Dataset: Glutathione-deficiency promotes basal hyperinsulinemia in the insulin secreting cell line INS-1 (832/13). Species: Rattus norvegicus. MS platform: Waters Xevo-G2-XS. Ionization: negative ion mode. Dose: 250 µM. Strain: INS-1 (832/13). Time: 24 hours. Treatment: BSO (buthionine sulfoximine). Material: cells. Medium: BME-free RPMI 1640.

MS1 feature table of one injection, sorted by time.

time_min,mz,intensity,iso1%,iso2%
7.77,450.901,1.9e4,-,-
7.77,708.341,1.7e4,56,-
7.77,256.903,1.6e4,-,-
7.77,625.936,1.3e4,21,18
7.77,272.958,1.1e4,-,-
7.77,585.954,8.2e3,15,-
7.77,1012.986,7.7e4,21,7
7.77,487.976,7.2e4,9,-
7.77,370.934,6.8e4,-,-
7.77,158.924,4.7e4,-,-
7.77,1034.962,4.1e4,29,18
7.77,134.046,3.7e4,6,-
7.77,426.229,3.4e4,-,-
7.77,506.619,3.2e4,-,-
7.77,517.471,3.0e4,72,-
7.77,201.025,2.9e4,17,15
7.77,708.335,2.0e4,49,-
7.77,708.588,1.9e4,-,-
7.77,510.372,1.7e4,-,-
7.77,511.622,1.7e4,-,-
7.77,708.086,1.3e4,34,-
7.77,512.836,1.0e4,-,-
7.77,607.920,9.5e3,22,-
7.77,426.398,9.4e3,-,-
7.77,392.903,9.1e3,-,-
7.77,994.939,8.3e3,93,-
7.77,312.463,7.4e3,28,-
7.77,532.444,6.2e3,81,-
7.77,543.941,6.0e3,-,-
7.77,545.967,5.1e3,-,-
7.78,263.475,5.9e4,23,-
7.78,511.634,1.5e4,-,-
7.78,264.473,1.1e4,-,-
7.78,573.962,6.8e3,27,21
7.78,270.918,6.0e3,-,-
7.78,1089.513,5.6e3,113,-
7.78,408.216,5.6e3,-,-
7.78,639.553,3.0e4,7,-
7.78,639.304,2.2e4,91,-
7.78,176.934,2.0e4,-,-
7.78,640.054,1.0e4,-,-
7.79,402.010,7.1e4,-,-
7.79,96.960,2.1e4,-,-
7.79,325.183,1.6e4,22,-
7.79,1138.537,7.9e3,123,-
7.79,311.168,7.0e3,20,-
7.79,621.793,2.0e4,-,-
7.79,621.542,1.5e4,103,-
7.79,990.155,1.3e4,164,-
7.79,622.294,7.0e3,-,-
7.80,606.075,5.6e4,-,-
7.80,1153.539,2.5e4,121,-
7.80,768.688,7.8e3,133,-
7.80,549.947,6.1e3,-,-
7.81,386.928,1.9e4,-,-
7.81,387.103,7.5e4,15,3
7.81,241.013,5.1e4,-,-
7.81,373.088,1.9e4,14,-
7.81,320.978,1.2e4,-,-
7.81,339.322,1.1e4,-,-
7.81,329.098,8.9e3,14,-
7.82,391.099,3.5e4,15,4
7.82,813.905,2.8e4,5,-
7.82,813.650,2.6e4,64,-
7.82,813.402,1.5e4,49,-
7.82,650.719,9.0e3,-,-
7.82,650.918,7.4e3,-,-
7.82,416.967,7.1e3,-,-
7.82,651.120,5.4e3,-,-
7.82,650.517,5.3e3,-,-
7.82,579.269,8.1e4,-,-
7.82,620.053,3.5e4,17,-
7.82,579.466,2.4e4,-,-
7.82,788.849,1.3e4,78,-
7.82,347.108,9.9e3,19,-
7.82,802.371,7.6e3,121,-
7.82,136.963,5.3e3,-,-
7.83,802.193,8.8e3,105,-
7.83,762.281,9.5e3,-,-
7.83,610.113,8.0e3,-,-
7.83,705.259,6.1e3,-,-
7.84,404.131,1.0e4,-,-
7.84,191.270,9.3e3,-,-
7.84,349.054,7.9e3,-,-
7.84,495.111,7.2e3,-,-
7.84,756.257,5.7e3,-,-
7.84,294.082,5.8e4,-,-
7.84,469.203,2.0e4,21,-
7.84,308.099,2.0e4,12,-
7.84,477.190,1.3e4,-,-
7.84,1044.173,1.3e4,193,-
7.84,702.072,1.1e4,35,19
7.84,237.093,7.8e3,-,-
7.85,680.068,4.8e4,42,-
7.85,679.816,3.3e4,121,-
7.85,951.938,1.2e4,100,-
7.85,866.747,9.3e3,147,-
7.85,1067.656,8.2e3,-,-
7.85,255.107,6.8e3,-,-
7.85,948.918,5.6e3,-,-
